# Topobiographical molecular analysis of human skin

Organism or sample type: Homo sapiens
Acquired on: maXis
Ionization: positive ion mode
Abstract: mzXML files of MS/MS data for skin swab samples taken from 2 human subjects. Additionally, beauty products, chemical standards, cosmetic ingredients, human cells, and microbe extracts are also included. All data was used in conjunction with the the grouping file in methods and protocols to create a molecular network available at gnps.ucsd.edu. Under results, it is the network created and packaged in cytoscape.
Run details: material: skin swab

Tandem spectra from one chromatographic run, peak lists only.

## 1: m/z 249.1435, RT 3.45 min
intense (50-100%): 249.145
moderate (10-50%): 233.145
faint (0-10%): 95.084, 108.082, 121.071, 121.104, 123.114, 135.088, 137.136, 145.066, 145.104, 170.015, 175.034, 183.030, 189.044, 191.029, 195.156, 201.041, 203.155, 206.093, 216.057, 217.054, 219.105, 219.154, 221.110, 231.061, 231.136, 247.131

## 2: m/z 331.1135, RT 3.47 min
intense (50-100%): 105.032, 149.059
moderate (10-50%): 150.063, 151.082, 210.067, 271.099, 299.089
faint (0-10%): 106.033, 128.062, 131.086, 139.026, 153.051, 153.070, 161.096, 168.079, 196.051, 209.149, 223.083, 257.203, 259.156, 261.185, 275.201, 277.177, 279.217, 285.085, 293.217, 295.215, 297.200

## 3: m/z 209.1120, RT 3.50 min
intense (50-100%): 105.033, 149.057, 209.114
moderate (10-50%): 95.049, 99.044, 99.079, 121.101, 127.075, 133.099, 147.116, 149.094, 153.089, 169.121, 173.133, 177.051, 191.140, 207.069
faint (0-10%): 88.935, 103.053, 131.052, 133.055, 135.116, 148.057, 150.062, 151.112, 157.096, 181.085, 187.079

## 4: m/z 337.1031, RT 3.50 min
intense (50-100%): 335.183, 337.104
faint (0-10%): 91.053, 105.035, 117.058, 123.046, 123.077, 131.086, 137.097, 145.111, 152.096, 167.099, 170.122, 183.103, 198.053, 207.107, 213.127, 217.166, 229.077, 259.051, 265.098, 293.089, 294.113, 297.164, 299.195, 322.202, 335.043, 335.143

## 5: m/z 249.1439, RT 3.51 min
intense (50-100%): 249.145
faint (0-10%): 91.053, 113.985, 117.069, 121.100, 122.073, 133.099, 134.105, 137.098, 139.078, 145.060, 155.056, 172.080, 173.125, 187.087, 189.049, 190.098, 191.143, 208.070, 213.060, 217.049, 217.116, 218.046, 229.037, 231.069, 241.100, 247.077, 247.132

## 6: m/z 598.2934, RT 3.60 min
intense (50-100%): 184.071, 598.298
faint (0-10%): 98.985, 124.999, 151.080, 161.057, 163.074, 166.062, 167.069, 167.099, 185.075, 201.047, 207.059, 209.079, 215.794, 300.181, 315.196, 341.141, 359.150, 362.185, 380.147, 385.145, 416.030, 417.141, 467.734, 513.692, 569.335, 595.352

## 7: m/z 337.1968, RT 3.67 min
intense (50-100%): 337.197
moderate (10-50%): 153.070, 335.179, 335.217
faint (0-10%): 91.055, 105.028, 111.043, 119.084, 143.109, 147.074, 155.087, 157.107, 159.031, 199.140, 201.086, 221.059, 226.059, 227.092, 233.069, 235.131, 249.107, 261.154, 262.135, 279.160, 291.162, 317.215, 319.147, 321.175

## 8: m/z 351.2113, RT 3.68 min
intense (50-100%): 351.213
moderate (10-50%): 349.197
faint (0-10%): 113.093, 123.077, 125.090, 127.115, 138.022, 149.095, 155.082, 160.083, 165.092, 179.004, 181.080, 181.119, 183.104, 191.098, 195.094, 213.121, 231.143, 237.160, 239.142, 263.118, 263.143, 265.111, 267.158, 271.229, 304.073, 349.158

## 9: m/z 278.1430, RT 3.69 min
intense (50-100%): 155.106
moderate (10-50%): 95.083, 115.040, 137.096, 156.113, 157.111, 173.116, 183.097, 185.079, 186.085, 192.095, 199.081, 201.093, 202.057, 203.129, 210.102, 211.060, 211.164, 229.074, 235.128, 247.083, 257.147, 257.182, 265.091
faint (0-10%): 99.080, 133.055, 202.099, 205.163

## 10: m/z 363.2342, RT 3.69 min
intense (50-100%): 105.034, 155.105, 163.075, 173.116, 195.098
moderate (10-50%): 97.070, 106.034, 108.086, 137.099, 143.112, 151.114, 164.078, 201.094, 202.094, 207.090, 210.103, 229.069, 232.084, 247.084, 249.143, 277.062, 278.145, 284.685, 303.223, 305.189, 309.205, 361.162, 361.194

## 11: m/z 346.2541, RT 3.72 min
intense (50-100%): 211.167, 293.210, 311.221
moderate (10-50%): 105.033, 119.084, 141.086, 153.095, 155.107, 163.076, 189.125, 193.158, 195.099, 212.176, 215.178, 217.119, 275.203, 276.209, 289.094, 291.160, 291.195, 294.213, 309.168, 309.207, 310.206, 312.225, 327.177
faint (0-10%): 110.034, 185.064

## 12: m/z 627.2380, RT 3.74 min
intense (50-100%): 209.080
moderate (10-50%): 121.065, 149.060, 167.069, 181.082, 191.068, 210.081, 263.086, 417.154
faint (0-10%): 106.040, 107.049, 133.070, 141.082, 145.025, 151.037, 153.091, 181.051, 205.098, 207.061, 229.085, 264.096, 267.154, 288.117, 355.117, 418.150, 527.814, 581.238, 625.320

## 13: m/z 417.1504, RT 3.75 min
intense (50-100%): 200.073
moderate (10-50%): 91.053, 167.071, 201.079, 222.055, 233.087, 263.125, 365.227, 379.245, 382.191, 383.209, 387.139
faint (0-10%): 129.056, 138.029, 183.096, 193.134, 207.110, 212.138, 213.111, 219.101, 229.034, 253.148, 277.108, 305.088, 319.154, 341.118, 382.132, 410.202

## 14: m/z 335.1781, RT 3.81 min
intense (50-100%): 335.181
moderate (10-50%): 105.034, 106.035, 149.061, 149.092, 150.062, 151.068, 165.052, 175.108, 202.069, 205.116, 239.081, 259.173, 271.141, 276.037, 299.164, 319.201, 333.171, 333.200
faint (0-10%): 111.046, 133.028, 133.102, 178.994, 219.140, 238.086, 251.066, 253.178, 306.096

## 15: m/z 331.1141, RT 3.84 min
intense (50-100%): 149.059
moderate (10-50%): 105.033, 271.093, 295.188
faint (0-10%): 119.082, 129.066, 147.111, 149.094, 150.063, 154.068, 177.091, 181.027, 197.019, 209.058, 209.115, 210.115, 212.046, 213.046, 217.077, 223.078, 225.050, 233.193, 235.122, 275.203, 284.065, 293.273, 299.090, 323.163

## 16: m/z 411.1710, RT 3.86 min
intense (50-100%): 217.082
moderate (10-50%): 125.094, 185.113, 193.117, 218.087, 351.143, 373.218, 409.217
faint (0-10%): 105.075, 119.085, 147.077, 149.131, 159.121, 163.074, 189.126, 231.070, 251.159, 263.163, 273.148, 291.159, 300.198, 342.191, 357.253, 378.219, 380.221, 391.240, 393.232, 409.251

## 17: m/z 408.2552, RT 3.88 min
intense (50-100%): 373.221
moderate (10-50%): 143.106, 149.095, 207.101, 210.119, 213.113, 217.139, 227.128, 231.118, 245.133, 261.109, 269.135, 351.140, 355.208, 374.221, 375.223, 391.273, 406.229
faint (0-10%): 127.075, 158.097, 171.100, 211.129, 221.112, 239.034, 259.095, 337.193, 366.107, 387.133

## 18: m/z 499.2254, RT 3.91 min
intense (50-100%): 261.109
moderate (10-50%): 195.070, 259.091, 262.114, 297.198, 463.298, 479.335
faint (0-10%): 123.084, 127.054, 133.104, 141.085, 196.010, 217.068, 229.089, 281.158, 313.220, 314.167, 327.686, 366.180, 384.143, 399.244, 414.162, 416.155, 418.283, 426.326, 439.215, 448.257, 466.279

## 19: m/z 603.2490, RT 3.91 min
intense (50-100%): 365.132
moderate (10-50%): 105.031, 115.052, 123.078, 153.049, 156.096, 261.110, 366.140, 387.145, 425.286, 485.289, 546.331, 567.312, 585.348
faint (0-10%): 95.047, 141.068, 234.133, 241.079, 250.087, 258.162, 261.193, 263.086, 339.216, 342.251, 344.712, 350.212, 378.229, 557.345

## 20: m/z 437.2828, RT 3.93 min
intense (50-100%): 437.286
moderate (10-50%): 435.236, 435.265
faint (0-10%): 145.102, 161.096, 165.087, 170.070, 174.141, 177.066, 177.086, 183.105, 199.106, 203.107, 229.077, 233.083, 233.157, 245.153, 253.063, 253.108, 259.147, 267.093, 268.088, 293.198, 295.152, 307.200, 341.175, 343.233, 418.275

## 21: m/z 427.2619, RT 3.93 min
intense (50-100%): 427.266
moderate (10-50%): 109.063, 183.103, 215.149, 252.147, 287.109, 324.139, 357.230, 393.224, 425.248
faint (0-10%): 95.049, 99.044, 105.069, 107.047, 119.071, 137.064, 147.079, 175.075, 189.066, 189.997, 225.083, 226.086, 229.107, 237.059, 311.139, 339.164, 371.232, 373.194

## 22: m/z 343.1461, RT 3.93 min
intense (50-100%): 105.033, 163.074
moderate (10-50%): 106.035, 107.086, 164.076, 165.079, 175.110, 249.184, 291.191, 309.204
faint (0-10%): 109.066, 113.057, 114.102, 125.060, 125.096, 137.097, 181.048, 209.158, 210.154, 211.092, 217.081, 241.098, 250.184, 289.147, 292.137, 294.043, 307.190, 330.708

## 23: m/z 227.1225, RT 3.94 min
intense (50-100%): 227.125
moderate (10-50%): 149.059
faint (0-10%): 97.068, 99.043, 105.032, 109.067, 109.099, 115.051, 121.104, 125.061, 127.111, 139.073, 151.112, 155.105, 163.078, 163.151, 164.939, 165.130, 169.123, 185.110, 191.141, 193.081, 207.135, 209.154, 211.097, 220.147, 225.035, 225.145

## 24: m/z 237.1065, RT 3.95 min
intense (50-100%): 163.074
moderate (10-50%): 105.033, 219.146, 220.131, 237.107
faint (0-10%): 106.037, 135.123, 149.056, 164.077, 192.135

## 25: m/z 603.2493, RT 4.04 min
intense (50-100%): 365.134
moderate (10-50%): 261.109, 366.140
faint (0-10%): 131.084, 160.997, 216.133, 262.111, 363.166, 365.196, 366.229, 367.104, 367.142, 367.206

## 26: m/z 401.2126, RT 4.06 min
intense (50-100%): 401.213
moderate (10-50%): 157.085, 163.074, 171.099, 189.108, 213.112, 227.127, 245.143, 383.202, 383.258, 387.229
faint (0-10%): 92.057, 97.060, 135.076, 141.075, 175.094, 186.093, 228.126, 261.101, 267.151, 275.116, 281.134, 289.181, 294.091, 295.063, 307.194, 365.232, 391.692

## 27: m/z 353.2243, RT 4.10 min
intense (50-100%): 353.228
moderate (10-50%): 121.101, 209.117, 254.103, 351.184, 351.212
faint (0-10%): 95.045, 95.084, 99.041, 105.063, 124.118, 137.076, 151.112, 193.157, 197.055, 221.116, 275.164, 277.142, 279.164, 308.131, 310.201, 319.228, 331.150, 333.154, 333.211, 337.159, 337.236, 344.211

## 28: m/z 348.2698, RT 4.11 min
intense (50-100%): 155.105, 173.115, 195.138, 277.215, 295.224
moderate (10-50%): 95.085, 105.070, 107.084, 109.101, 119.085, 125.095, 135.117, 147.084, 149.132, 159.114, 167.140, 171.100, 174.121, 177.125, 189.112, 193.122, 193.156, 196.141, 213.148, 241.191, 259.203, 278.222, 293.213

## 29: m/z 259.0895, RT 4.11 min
intense (50-100%): 99.041, 106.038, 106.072, 107.082, 134.059, 144.083, 159.058, 163.074, 164.076, 166.052, 167.141, 178.072, 205.143, 209.152, 231.841, 235.098, 238.165, 241.197
moderate (10-50%): 119.084, 123.050, 161.126, 167.101, 168.141, 185.164, 221.113, 243.168, 245.075, 256.265

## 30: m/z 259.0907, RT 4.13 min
intense (50-100%): 259.093
moderate (10-50%): 97.070, 105.027, 109.068, 119.087, 123.079, 125.057, 141.085, 143.105, 145.097, 149.131, 157.096, 161.025, 164.076, 165.076, 167.104, 178.062, 181.126, 190.066, 190.088, 193.165, 199.143, 202.077, 207.136, 224.091, 225.140, 237.065, 257.255

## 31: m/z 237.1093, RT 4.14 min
intense (50-100%): 105.033, 163.074
moderate (10-50%): 164.077, 179.107
faint (0-10%): 106.036, 109.067, 117.089, 135.118, 173.096, 219.136, 237.109

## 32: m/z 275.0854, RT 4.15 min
intense (50-100%): 275.088
faint (0-10%): 93.067, 101.057, 117.071, 133.104, 143.083, 151.073, 161.089, 161.139, 163.117, 179.095, 195.137, 200.076, 200.104, 209.110, 215.144, 217.088, 219.175, 231.071, 233.106, 237.145, 239.164, 243.116, 245.032, 249.217, 255.191, 257.247, 273.188

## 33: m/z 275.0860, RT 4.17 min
intense (50-100%): 275.087
faint (0-10%): 106.924, 109.100, 130.089, 139.078, 140.067, 141.123, 147.113, 161.134, 163.030, 163.164, 181.119, 182.120, 184.062, 193.076, 206.062, 211.994, 217.131, 220.139, 224.100, 233.108, 235.123, 238.206, 241.106, 247.109, 248.167, 267.161, 268.153

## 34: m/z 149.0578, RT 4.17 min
intense (50-100%): 149.059
moderate (10-50%): 105.032
faint (0-10%): 98.975, 103.055, 107.087, 109.059, 109.097, 113.983, 121.111, 131.047, 147.108

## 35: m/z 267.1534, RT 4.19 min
intense (50-100%): 267.155
moderate (10-50%): 265.142
faint (0-10%): 92.055, 107.047, 107.086, 109.064, 111.073, 135.118, 137.094, 148.014, 149.102, 150.982, 159.079, 164.115, 167.149, 177.163, 189.086, 201.081, 201.165, 203.067, 208.101, 209.112, 215.173, 225.074, 231.134, 233.191, 249.185, 251.167

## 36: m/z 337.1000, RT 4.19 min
intense (50-100%): 337.104
moderate (10-50%): 335.214
faint (0-10%): 123.081, 125.092, 134.057, 137.094, 145.102, 150.053, 151.099, 173.096, 174.034, 174.992, 175.111, 181.123, 183.076, 193.079, 202.074, 204.040, 207.105, 209.108, 232.090, 242.084, 243.109, 278.178, 288.158, 301.205, 319.155, 325.100

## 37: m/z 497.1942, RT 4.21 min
intense (50-100%): 261.108, 497.197
moderate (10-50%): 115.051, 117.069, 259.093
faint (0-10%): 105.072, 169.083, 183.107, 225.155, 239.128, 253.177, 262.110, 305.168, 337.095, 341.651, 377.154, 437.175, 438.187, 443.311, 459.232, 460.225, 463.313, 468.143, 475.138, 479.301, 479.329, 495.280, 495.325

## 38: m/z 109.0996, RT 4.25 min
intense (50-100%): 109.100
moderate (10-50%): 107.085
faint (0-10%): 81.962, 91.056, 106.072

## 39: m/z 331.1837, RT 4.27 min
intense (50-100%): 149.058
moderate (10-50%): 105.034, 150.061
faint (0-10%): 93.071, 109.100, 117.068, 137.057, 139.068, 145.063, 146.088, 163.108, 165.087, 167.067, 169.117, 175.034, 177.085, 199.092, 210.085, 235.095, 241.170, 247.181, 254.134, 277.178, 277.209, 289.134, 296.239, 307.103, 315.299

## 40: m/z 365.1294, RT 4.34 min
intense (50-100%): 363.212
moderate (10-50%): 91.057, 97.101, 107.035, 125.059, 135.081, 145.052, 149.139, 155.000, 155.103, 157.099, 169.071, 169.100, 177.058, 187.120, 205.121, 209.131, 223.054, 227.121, 251.088, 265.102, 282.175, 307.106, 323.167, 341.178, 346.198, 349.200, 363.176

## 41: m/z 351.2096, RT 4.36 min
intense (50-100%): 351.212
moderate (10-50%): 349.197
faint (0-10%): 107.086, 109.068, 123.043, 125.061, 150.065, 154.978, 158.125, 170.057, 179.076, 183.100, 188.149, 195.135, 196.107, 196.140, 198.022, 217.111, 223.125, 239.127, 259.173, 268.056, 285.098, 288.131, 296.219, 300.098, 331.211, 333.295

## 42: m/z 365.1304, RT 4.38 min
intense (50-100%): 365.135
moderate (10-50%): 363.157
faint (0-10%): 106.068, 107.087, 108.090, 114.085, 155.000, 155.103, 167.070, 171.099, 189.119, 217.076, 218.061, 221.084, 223.094, 239.164, 277.218, 279.234, 284.209, 292.168, 295.142, 305.168, 325.168, 329.192, 348.216, 349.198, 350.204, 363.217

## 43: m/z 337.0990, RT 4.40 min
intense (50-100%): 337.103
moderate (10-50%): 335.217
faint (0-10%): 97.066, 99.047, 106.066, 150.060, 153.095, 169.081, 175.111, 184.108, 185.118, 189.037, 191.134, 195.057, 207.102, 213.078, 215.173, 235.132, 239.087, 244.174, 255.200, 271.183, 283.185, 292.226, 295.087, 326.212, 330.159, 335.186

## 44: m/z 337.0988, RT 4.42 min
intense (50-100%): 337.103
moderate (10-50%): 335.179
faint (0-10%): 107.047, 107.090, 119.084, 123.074, 125.030, 127.041, 133.058, 151.090, 152.127, 165.130, 183.095, 185.109, 185.131, 191.103, 192.072, 203.027, 221.074, 224.070, 241.067, 245.150, 249.147, 263.224, 275.195, 318.157, 319.243, 320.232

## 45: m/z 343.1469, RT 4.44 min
intense (50-100%): 105.033, 163.074
moderate (10-50%): 164.080, 292.194, 307.188, 327.214
faint (0-10%): 108.051, 109.103, 121.098, 143.086, 149.058, 153.095, 157.118, 159.101, 163.038, 167.062, 173.119, 177.123, 183.078, 197.010, 206.118, 228.090, 244.083, 251.084, 289.179, 292.164, 305.147, 309.204

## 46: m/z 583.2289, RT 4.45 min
intense (50-100%): 583.235
moderate (10-50%): 124.076, 138.102, 143.083, 191.045, 267.154, 356.148, 367.204, 422.923, 580.357, 581.329, 581.364
faint (0-10%): 91.058, 95.047, 105.028, 117.067, 143.133, 155.087, 177.121, 179.103, 249.143, 293.082, 338.048, 357.128, 377.218, 383.270, 479.294, 533.359

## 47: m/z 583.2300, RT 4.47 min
intense (50-100%): 583.233
moderate (10-50%): 117.074, 183.107, 205.123, 279.128, 377.234, 563.351, 569.283, 581.325, 581.361
faint (0-10%): 93.069, 119.086, 143.084, 147.075, 147.118, 163.075, 189.047, 191.106, 235.101, 249.141, 275.096, 283.188, 292.137, 428.494, 491.277, 521.209, 569.326, 581.255

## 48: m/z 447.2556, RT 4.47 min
intense (50-100%): 321.171
moderate (10-50%): 139.111, 145.069, 146.074, 147.045, 171.096, 189.090, 227.128, 233.118, 235.118, 241.141, 245.134, 253.140, 259.154, 322.176, 323.173, 411.236, 429.248, 430.248
faint (0-10%): 99.026, 103.017, 123.080, 133.101, 191.076, 260.159, 279.121, 427.231, 428.229

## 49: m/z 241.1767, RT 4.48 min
intense (50-100%): 163.075
moderate (10-50%): 105.032, 106.038, 123.080, 125.095, 143.106, 164.079, 205.161
faint (0-10%): 111.083, 115.109, 121.065, 126.101, 127.071, 137.059, 137.129, 139.106, 148.998, 165.080, 183.068, 185.050, 193.120, 195.181, 207.139, 209.121, 210.125, 221.109, 223.110, 241.177

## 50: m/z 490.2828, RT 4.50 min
intense (50-100%): 365.197
moderate (10-50%): 103.021, 145.066, 147.046, 189.093, 227.128, 233.117, 235.097, 245.140, 321.173, 366.200, 367.202, 469.244, 470.244, 471.262, 490.284
faint (0-10%): 117.034, 133.097, 151.023, 190.096, 191.073, 192.077, 246.137, 299.148, 300.151, 323.152, 368.204, 457.280

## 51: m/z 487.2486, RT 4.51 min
intense (50-100%): 365.197, 469.241
moderate (10-50%): 103.020, 125.094, 145.069, 147.047, 171.109, 189.098, 191.071, 227.126, 235.101, 245.138, 299.146, 300.149, 451.236, 470.250, 471.244
faint (0-10%): 91.055, 99.009, 157.081, 207.104, 225.110, 228.128, 233.117, 246.141, 277.148, 321.170, 452.223
